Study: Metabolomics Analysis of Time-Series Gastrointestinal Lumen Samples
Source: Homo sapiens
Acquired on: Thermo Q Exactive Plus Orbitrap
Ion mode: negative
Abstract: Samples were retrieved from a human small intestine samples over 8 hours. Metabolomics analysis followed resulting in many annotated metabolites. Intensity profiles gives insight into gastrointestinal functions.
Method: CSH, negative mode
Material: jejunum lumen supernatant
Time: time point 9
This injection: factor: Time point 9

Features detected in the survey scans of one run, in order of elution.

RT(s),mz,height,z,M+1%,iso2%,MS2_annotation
663,141.015,3.5e7,-,-,-,
663,127.000,4.6e6,1,6,-,
664,212.133,1.1e6,-,-,-,
665,214.079,9.7e5,-,-,-,
668,212.018,1.5e6,1,11,-,
669,212.133,1.2e6,-,-,-,
672,127.000,4.7e6,-,-,-,
680,141.015,3.5e7,-,-,-,
684,141.015,3.8e7,-,-,-,
684,212.015,1.3e6,-,-,-,
688,141.015,3.7e7,-,-,-,
688,127.000,4.6e6,-,-,-,
688,214.080,1.0e6,1,8,-,
689,373.009,1.8e6,-,-,-,
690,212.128,1.2e6,-,-,-,
691,127.000,4.1e6,-,-,-,
694,141.015,3.7e7,-,-,-,
694,212.131,1.5e6,1,11,-,
694,212.014,8.7e5,-,-,-,
695,358.994,1.0e6,-,-,-,
697,127.000,4.7e6,-,-,-,
697,212.127,1.1e6,-,-,-,
697,209.003,9.9e5,-,-,-,
700,127.000,4.0e6,-,-,-,
701,141.015,4.0e7,-,-,-,
701,455.012,9.3e5,-,-,-,
702,291.007,1.8e6,-,-,-,
703,212.130,1.7e6,-,-,-,
704,491.358,1.5e6,-,-,-,
704,212.015,1.3e6,-,-,-,
705,377.272,6.4e6,1,23,7,
705,391.287,3.1e7,1,25,2,
705,505.374,7.9e6,1,34,7,
705,127.000,4.8e6,-,-,-,
705,463.327,4.7e6,1,31,-,
705,358.150,1.5e6,1,19,6,
705,214.079,9.7e5,-,-,-,
706,141.015,4.3e7,-,-,-,
706,244.064,1.8e6,-,-,-,
706,184.042,1.4e6,-,-,-,
706,234.975,1.1e6,-,-,-,
708,127.000,4.7e6,-,-,-,
708,212.019,1.6e6,-,-,-,
712,491.358,1.7e6,-,-,-,
712,212.128,1.3e6,-,-,-,
712,419.319,1.2e6,1,24,-,
712,212.014,1.3e6,-,-,-,
714,141.015,3.5e7,-,-,-,
716,212.131,1.5e6,1,12,-,
720,141.015,3.1e7,-,-,-,
721,212.133,1.2e6,-,-,-,
722,212.129,1.4e6,-,-,-,
724,141.015,3.1e7,-,-,-,
727,367.243,3.6e6,-,-,-,
727,393.282,2.1e6,-,-,-,
727,369.239,1.5e6,-,-,-,
729,141.015,2.8e7,-,-,-,
730,127.000,2.0e6,-,-,-,
732,212.015,1.3e6,-,-,-,
734,212.132,1.4e6,-,-,-,
736,212.128,1.4e6,-,-,-,
737,283.263,2.6e6,-,-,-,
737,143.106,1.6e6,-,-,-,
738,141.015,2.5e7,-,-,-,
738,139.006,1.2e6,-,-,-,
739,212.018,1.4e6,-,-,-,
746,141.015,2.4e7,-,-,-,
746,212.131,1.3e6,-,-,-,
748,293.175,1.3e6,-,-,-,C17H25O4-
749,127.000,1.6e6,-,-,-,
751,255.232,3.0e6,-,-,-,
751,157.122,9.8e5,-,-,-,
752,141.015,2.4e7,-,-,-,
752,239.095,1.0e6,-,-,-,
754,141.015,2.5e7,-,-,-,
754,212.133,1.0e6,-,-,-,
755,127.000,1.7e6,-,-,-,
756,433.334,6.0e6,1,29,4,
759,141.015,2.6e7,-,-,-,
759,212.018,1.3e6,1,11,-,
760,197.047,2.9e6,1,5,9,
760,212.128,1.1e6,-,-,-,
761,288.030,3.2e6,1,13,-,
761,235.973,2.6e6,1,6,-,
761,287.993,3.8e6,1,12,-,
761,166.032,1.4e6,-,-,-,
762,426.981,1.2e6,-,-,-,
762,230.048,1.0e6,-,-,-,
762,358.994,4.9e6,1,11,-,
762,522.999,4.3e6,-,-,-,
762,440.997,3.9e6,-,-,-,
762,244.064,3.4e6,1,8,5,
762,605.003,3.2e6,-,-,-,
762,687.006,3.0e6,-,-,-,
762,184.042,2.4e6,1,11,5,
762,276.991,2.4e6,-,-,-,
762,508.984,1.3e6,-,-,-,
762,769.009,1.2e6,1,14,-,
762,590.987,1.2e6,-,-,-,
762,344.978,9.7e5,-,-,-,
762,157.010,9.1e5,-,-,-,
763,141.015,1.8e8,1,5,1,
763,305.022,4.1e7,1,9,2,
763,387.025,3.7e7,1,11,2,
763,223.019,2.2e7,1,7,1,
763,469.028,2.1e7,1,13,4,
763,373.009,1.6e7,1,12,-,
763,127.000,1.5e7,1,3,-,
763,551.031,1.2e7,1,17,-,
763,455.012,1.2e7,1,13,3,
763,291.007,1.2e7,1,7,2,
763,537.015,9.6e6,1,15,-,
763,633.034,7.2e6,1,17,-,
763,619.018,6.5e6,1,14,-,
763,701.022,5.0e6,-,-,-,
763,715.037,4.5e6,1,23,-,
763,209.003,3.5e6,-,-,-,
763,358.150,1.9e6,1,20,3,
763,797.041,1.8e6,-,-,-,
763,783.025,1.8e6,-,-,-,
763,865.028,1.1e6,-,-,-,
763,299.005,1.1e6,-,-,-,
763,316.103,9.8e5,-,-,-,
763,381.008,9.0e5,-,-,-,
763,879.044,8.5e5,-,-,-,
763,345.015,1.9e6,-,-,-,
763,427.017,1.7e6,-,-,-,
763,234.975,1.6e6,-,-,-,
763,330.999,1.1e6,-,-,-,
763,509.020,9.6e5,-,-,-,
763,413.002,8.6e5,-,-,-,
763,158.974,1.6e7,1,4,3,
763,159.974,1.8e6,1,14,-,
764,115.919,9.4e5,-,-,-,
768,146.964,8.4e5,-,-,-,
773,212.015,1.1e6,1,11,-,
